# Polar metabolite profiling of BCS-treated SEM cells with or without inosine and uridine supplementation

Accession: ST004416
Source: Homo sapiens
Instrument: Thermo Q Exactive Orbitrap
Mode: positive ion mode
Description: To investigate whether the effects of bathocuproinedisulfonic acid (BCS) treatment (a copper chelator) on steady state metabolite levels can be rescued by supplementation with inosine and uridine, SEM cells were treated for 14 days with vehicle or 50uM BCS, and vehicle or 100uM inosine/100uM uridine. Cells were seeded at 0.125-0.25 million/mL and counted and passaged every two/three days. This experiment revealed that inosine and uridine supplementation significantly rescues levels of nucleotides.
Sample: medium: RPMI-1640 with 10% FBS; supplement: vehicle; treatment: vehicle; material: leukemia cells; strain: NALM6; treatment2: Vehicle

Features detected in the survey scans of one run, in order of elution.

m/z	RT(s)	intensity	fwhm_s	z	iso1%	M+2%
621.067	855	1.0e5	16	-	-	-
706.081	856	8.6e4	23	-	-	-
175.059	857	1.2e5	7	-	-	-
75.075	857	1.1e5	13	-	-	-
993.304	857	6.7e4	50	-	-	-
618.197	858	1.1e5	7	-	-	-
706.224	858	7.2e4	37	-	-	-
256.263	858	5.5e4	161	-	-	-
526.104	862	8.0e4	47	-	-	-
189.135	863	2.1e5	28	-	-	-
705.937	868	6.0e4	47	-	-	-
714.558	869	8.5e4	6	-	-	-
119.085	873	1.7e5	13	-	-	-
712.362	874	5.5e4	19	-	-	-
618.323	879	7.5e4	12	-	-	-
118.089	880	1.0e5	24	-	-	-
160.076	880	9.4e4	87	-	-	-
827.755	885	7.6e4	14	-	-	-
262.050	887	7.7e4	79	-	-	-
147.080	887	6.7e4	215	-	-	-
618.072	890	1.1e5	30	-	-	-
119.085	893	1.6e5	12	-	-	-
618.323	896	5.8e4	13	-	-	-
119.086	897	1.8e5	34	-	-	-
712.219	900	7.6e4	18	-	-	-
828.757	900	6.8e4	53	-	-	-
188.092	903	6.2e4	147	-	-	-
456.938	904	1.1e5	22	-	-	-
430.000	905	3.9e5	23	1	18	8
434.956	905	2.0e5	20	1	15	-
706.368	905	6.4e4	71	-	-	-
147.076	905	6.0e4	138	-	-	-
450.930	906	1.5e5	20	-	-	-
710.649	910	8.8e4	38	-	-	-
164.091	911	6.1e4	141	-	-	-
712.076	912	8.8e4	16	-	-	-
315.174	914	7.2e4	151	-	-	-
993.305	916	6.1e4	42	-	-	-
621.819	917	7.3e4	22	-	-	-
706.082	933	6.3e4	27	-	-	-
